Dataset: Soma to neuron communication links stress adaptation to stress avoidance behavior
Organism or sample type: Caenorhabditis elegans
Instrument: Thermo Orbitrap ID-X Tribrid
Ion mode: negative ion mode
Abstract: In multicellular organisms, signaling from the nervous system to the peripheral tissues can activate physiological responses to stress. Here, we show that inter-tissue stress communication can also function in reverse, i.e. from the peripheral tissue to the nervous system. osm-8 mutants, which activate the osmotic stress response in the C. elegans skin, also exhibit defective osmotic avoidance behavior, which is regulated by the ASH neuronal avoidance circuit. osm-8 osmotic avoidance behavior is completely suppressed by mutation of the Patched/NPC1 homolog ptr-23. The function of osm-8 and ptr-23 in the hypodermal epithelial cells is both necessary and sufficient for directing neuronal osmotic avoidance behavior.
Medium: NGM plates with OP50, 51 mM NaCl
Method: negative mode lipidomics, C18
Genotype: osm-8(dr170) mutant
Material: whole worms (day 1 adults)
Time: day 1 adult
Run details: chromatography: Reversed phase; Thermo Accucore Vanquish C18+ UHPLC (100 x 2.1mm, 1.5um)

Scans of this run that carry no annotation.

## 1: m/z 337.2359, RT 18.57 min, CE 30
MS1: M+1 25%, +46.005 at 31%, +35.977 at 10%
(76.9872 154); (101.0400 188); (110.8719 170); (255.2312 1000)

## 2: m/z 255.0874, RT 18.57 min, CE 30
(255.0886 7); (255.1225 9); (255.1622 10); (255.1975 81); (255.2325 1000); (255.2593 15)

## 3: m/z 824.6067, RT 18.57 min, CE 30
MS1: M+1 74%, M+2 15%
(97.0659 46); (100.9335 1000); (101.9334 49); (101.9933 34); (158.9752 735); (165.9646 36); (398.9794 36)

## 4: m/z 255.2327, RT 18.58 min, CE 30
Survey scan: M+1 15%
(87.0085 6); (172.9574 6); (173.0457 9); (255.2326 1000)

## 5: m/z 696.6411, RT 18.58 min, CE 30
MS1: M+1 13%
(247.0731 726); (412.3894 1000); (438.3391 821); (526.6215 796)

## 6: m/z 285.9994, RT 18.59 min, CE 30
(59.0138 1000); (78.8888 207)

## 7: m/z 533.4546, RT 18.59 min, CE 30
(59.0136 146); (60.9797 123); (61.9882 209); (68.0710 144); (100.9346 133); (105.8891 154); (158.9760 191); (237.1789 136); (274.2581 132); (294.8829 142); (314.9335 130); (451.4536 1000); (533.4532 188)

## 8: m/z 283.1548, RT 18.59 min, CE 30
(201.0254 686); (283.1562 1000)

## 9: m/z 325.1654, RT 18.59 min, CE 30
(59.0135 735); (243.0932 584); (325.1693 1000)

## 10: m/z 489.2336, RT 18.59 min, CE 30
(59.0139 1000); (74.0963 512); (112.9857 557); (158.9761 484); (313.6684 435); (317.0780 427); (352.3200 431)

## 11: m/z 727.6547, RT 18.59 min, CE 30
(100.9337 181); (281.2501 216); (326.9634 172); (340.8388 179); (443.3303 157); (655.6342 169); (666.6373 297); (667.6387 1000)

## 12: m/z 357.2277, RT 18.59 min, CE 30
(59.0138 1000); (61.3247 307); (87.0088 556); (87.6621 311); (178.0726 290)

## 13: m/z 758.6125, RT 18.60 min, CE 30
(222.2275 332); (295.2647 381); (303.2346 483); (698.6607 1000)

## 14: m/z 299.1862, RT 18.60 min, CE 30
(59.0139 826); (87.0091 381); (217.0030 1000)

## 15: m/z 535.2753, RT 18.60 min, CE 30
(64.4567 721); (65.2220 679); (77.6767 750); (97.0659 1000); (101.0287 667); (148.6886 759); (162.2938 690); (190.6994 647); (409.8474 724)

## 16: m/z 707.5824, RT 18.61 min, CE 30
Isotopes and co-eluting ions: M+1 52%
(90.0092 652); (140.8624 774); (158.9762 1000); (227.2535 690)

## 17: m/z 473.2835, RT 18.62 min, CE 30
(54.9260 82); (59.0138 293); (78.9671 85); (183.0498 75); (473.2792 1000)

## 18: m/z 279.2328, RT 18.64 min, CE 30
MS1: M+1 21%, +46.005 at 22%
(61.3911 101); (279.2327 1000)

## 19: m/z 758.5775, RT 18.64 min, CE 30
(84.9748 735); (89.4624 787); (100.3529 907); (129.2278 887); (163.5902 827); (409.6449 892); (443.6622 1000)

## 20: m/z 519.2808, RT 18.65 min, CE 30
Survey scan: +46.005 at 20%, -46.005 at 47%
(59.0137 885); (112.9860 671); (113.0611 1000); (141.1807 587)

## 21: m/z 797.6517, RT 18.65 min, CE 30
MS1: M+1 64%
(221.0738 833); (234.7374 818); (329.0874 1000); (380.9267 996)

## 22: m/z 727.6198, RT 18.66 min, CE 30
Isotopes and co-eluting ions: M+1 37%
(121.8677 506); (230.7870 434); (281.2480 1000); (642.2585 456)

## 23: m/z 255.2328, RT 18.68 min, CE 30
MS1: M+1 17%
(173.0455 12); (255.2326 1000)

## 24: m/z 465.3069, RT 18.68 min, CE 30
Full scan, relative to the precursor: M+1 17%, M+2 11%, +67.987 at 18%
(59.0138 1000); (61.9883 195); (405.2875 255)

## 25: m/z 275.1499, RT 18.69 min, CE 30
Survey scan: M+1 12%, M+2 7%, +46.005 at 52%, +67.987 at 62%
(59.0139 894); (143.0736 368); (177.5776 358); (266.5407 351); (275.1520 1000)

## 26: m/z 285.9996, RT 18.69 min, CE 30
(59.0138 1000); (73.8784 183); (201.9793 256)

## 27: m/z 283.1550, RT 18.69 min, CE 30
(201.0255 709); (283.1571 1000)

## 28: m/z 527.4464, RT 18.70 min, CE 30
(61.9883 222); (95.9050 148); (121.0302 301); (133.9435 131); (192.7876 158); (263.9271 180); (527.4497 1000)

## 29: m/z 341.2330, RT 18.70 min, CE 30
(59.0136 650); (112.9855 1000); (239.0441 414); (341.2318 793)

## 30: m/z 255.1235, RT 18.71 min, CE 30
(173.0458 1000); (255.1244 885)

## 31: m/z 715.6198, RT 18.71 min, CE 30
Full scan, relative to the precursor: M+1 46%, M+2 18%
(83.4031 963); (85.5258 968); (90.6689 1000)

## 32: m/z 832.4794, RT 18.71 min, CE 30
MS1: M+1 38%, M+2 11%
(87.6408 985); (103.1789 937); (146.5277 822); (274.2516 995); (421.6640 1000)

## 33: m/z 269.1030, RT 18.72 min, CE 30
(143.0719 1000); (204.2080 901)

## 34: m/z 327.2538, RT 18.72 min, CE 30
(59.0139 568); (95.0802 299); (103.0478 275); (165.1783 292); (192.0628 252); (327.2570 1000)

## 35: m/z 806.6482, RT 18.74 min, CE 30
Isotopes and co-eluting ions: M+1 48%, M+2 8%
(141.0166 1000); (169.0692 56); (190.8994 59); (354.6568 64)

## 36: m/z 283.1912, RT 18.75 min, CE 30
(201.0256 1000)

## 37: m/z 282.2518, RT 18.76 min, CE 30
(75.5793 75); (76.2737 77); (110.3213 69); (201.0260 100); (282.2516 1000)

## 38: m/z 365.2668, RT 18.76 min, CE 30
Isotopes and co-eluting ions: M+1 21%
(201.0252 119); (268.7211 78); (283.2644 1000); (298.9254 91); (365.2657 153)

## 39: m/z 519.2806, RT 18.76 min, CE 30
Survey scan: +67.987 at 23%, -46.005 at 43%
(59.0139 1000); (60.8159 469); (72.4438 579); (94.6503 550); (98.8408 489); (99.0447 478); (145.2715 523); (263.4154 581)

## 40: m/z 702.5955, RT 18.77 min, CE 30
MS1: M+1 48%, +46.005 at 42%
(76.3766 740); (97.6921 750); (112.2060 756); (124.7179 858); (307.3841 691); (425.5448 1000); (547.5182 787); (658.5118 668)

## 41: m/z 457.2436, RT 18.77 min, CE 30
(58.9072 705); (59.0139 1000); (140.1495 698); (152.9763 783); (245.8192 767); (330.1010 693)

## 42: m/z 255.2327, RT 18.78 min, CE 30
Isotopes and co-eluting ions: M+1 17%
(87.0085 6); (173.0457 8); (255.2326 1000)

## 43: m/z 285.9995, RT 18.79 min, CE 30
(59.0137 1000)

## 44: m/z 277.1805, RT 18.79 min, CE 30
(59.0137 493); (64.7955 197); (277.1826 1000)

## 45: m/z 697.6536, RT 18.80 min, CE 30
(253.2181 33); (365.3814 21); (366.3838 34); (383.3566 49); (384.3557 53); (410.4022 20); (411.3850 67); (412.3850 95); (426.3983 28); (427.3999 43); (439.4002 37); (454.4281 43); (455.4286 69); (466.4297 33); (467.4262 62); (661.6356 18); (679.6440 27); (697.6537 1000)

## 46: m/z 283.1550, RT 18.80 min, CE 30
(201.0254 1000)

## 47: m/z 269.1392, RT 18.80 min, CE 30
(269.1057 156); (269.1774 200); (269.2126 693); (269.2491 1000)

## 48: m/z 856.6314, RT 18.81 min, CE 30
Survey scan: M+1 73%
(100.9334 1000); (120.0370 65); (158.9754 865); (197.0092 67)

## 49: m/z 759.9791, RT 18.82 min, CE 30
(152.9961 238); (277.2177 238); (279.2341 313); (303.2326 1000); (304.2370 211); (305.2482 315); (306.2516 89); (429.8406 63); (439.2259 76); (699.6710 99); (712.7474 69)

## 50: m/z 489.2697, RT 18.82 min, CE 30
(57.4966 426); (59.0141 1000); (67.2141 395); (76.1458 479); (105.8450 414); (122.9123 453); (148.5150 426); (169.2649 416)

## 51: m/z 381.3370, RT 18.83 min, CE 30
(101.0289 224); (217.0038 656); (217.1441 230); (381.3322 1000)

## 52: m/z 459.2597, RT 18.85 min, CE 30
(59.0139 1000); (62.2901 286); (138.3777 283); (181.5542 288); (420.3295 311)

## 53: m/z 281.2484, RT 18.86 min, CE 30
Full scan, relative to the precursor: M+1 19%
(59.6341 19); (281.2486 1000)

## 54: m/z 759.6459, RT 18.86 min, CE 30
(138.8561 76); (152.9965 245); (158.9758 89); (276.7705 84); (277.2177 278); (278.2198 88); (279.2340 359); (303.2326 1000); (304.2385 140); (305.2492 400); (409.3582 78)

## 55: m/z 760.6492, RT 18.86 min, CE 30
(152.9965 423); (158.9755 193); (208.8851 172); (277.2171 257); (279.2329 228); (280.2350 232); (303.2326 1000); (304.2349 434); (305.2475 592); (306.2522 216)

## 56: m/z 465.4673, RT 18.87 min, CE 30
(59.0138 496); (61.9884 88); (114.9445 31); (153.8776 36); (378.8953 31); (405.2870 154); (465.4684 1000)

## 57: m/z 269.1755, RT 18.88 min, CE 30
(79.1054 1000)

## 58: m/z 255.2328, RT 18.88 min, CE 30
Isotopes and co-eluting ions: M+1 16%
(173.0453 9); (255.2326 1000)

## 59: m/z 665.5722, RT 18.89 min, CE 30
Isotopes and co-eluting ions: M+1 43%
(100.9341 1000); (158.9767 916); (555.3358 543)

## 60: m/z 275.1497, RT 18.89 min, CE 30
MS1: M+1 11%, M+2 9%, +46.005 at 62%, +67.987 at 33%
(58.0694 440); (59.0139 1000); (71.0878 503); (143.0699 465); (275.1519 971)

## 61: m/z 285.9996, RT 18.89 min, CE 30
(57.9235 191); (59.0137 1000); (105.0586 197); (131.9073 205)

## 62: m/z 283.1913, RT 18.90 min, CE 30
(201.0255 1000)

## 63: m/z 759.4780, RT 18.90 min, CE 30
(121.0298 164); (152.9967 266); (277.2184 294); (279.2327 227); (303.2339 1000); (305.2472 490); (567.2593 109); (671.8940 111); (713.8005 112)

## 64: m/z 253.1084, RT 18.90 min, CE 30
(60.0918 323); (72.0887 300); (83.0285 273); (183.9981 300); (209.1552 1000); (248.7874 293)

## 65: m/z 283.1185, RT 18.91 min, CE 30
(201.0248 1000)

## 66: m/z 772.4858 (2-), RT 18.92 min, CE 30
(152.9958 156); (303.2328 1000); (304.2372 172); (305.2483 380); (305.2883 31); (306.2532 56); (439.2260 139); (441.2441 41)

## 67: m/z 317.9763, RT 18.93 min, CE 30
(59.0138 1000); (93.1297 125); (99.0452 300); (235.9747 586)

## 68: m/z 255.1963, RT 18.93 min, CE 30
(211.1335 76); (255.1979 1000)

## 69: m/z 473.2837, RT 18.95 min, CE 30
(59.0139 302); (73.9213 92); (85.0623 95); (87.0086 106); (195.9122 90); (318.1903 99); (403.3970 89); (473.2826 1000)

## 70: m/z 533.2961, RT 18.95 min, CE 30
(59.0138 1000); (61.9880 905); (121.0812 763); (135.9476 807)

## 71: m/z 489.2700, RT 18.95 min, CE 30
(59.0138 1000); (94.0841 585); (100.9344 638); (110.8473 565); (465.5009 638); (489.2716 619)

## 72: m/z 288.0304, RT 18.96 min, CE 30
(59.0138 1000); (185.9620 52); (203.9732 120); (227.9730 153); (228.9792 54)

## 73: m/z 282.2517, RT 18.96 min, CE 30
(62.2802 63); (87.8443 69); (116.5944 65); (163.6432 67); (201.0263 110); (260.4611 68); (282.2526 1000)

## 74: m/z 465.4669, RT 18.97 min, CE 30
(59.0137 1000); (59.0609 66); (61.9884 266); (274.7745 79); (405.2860 319); (406.2912 109); (465.4660 276)
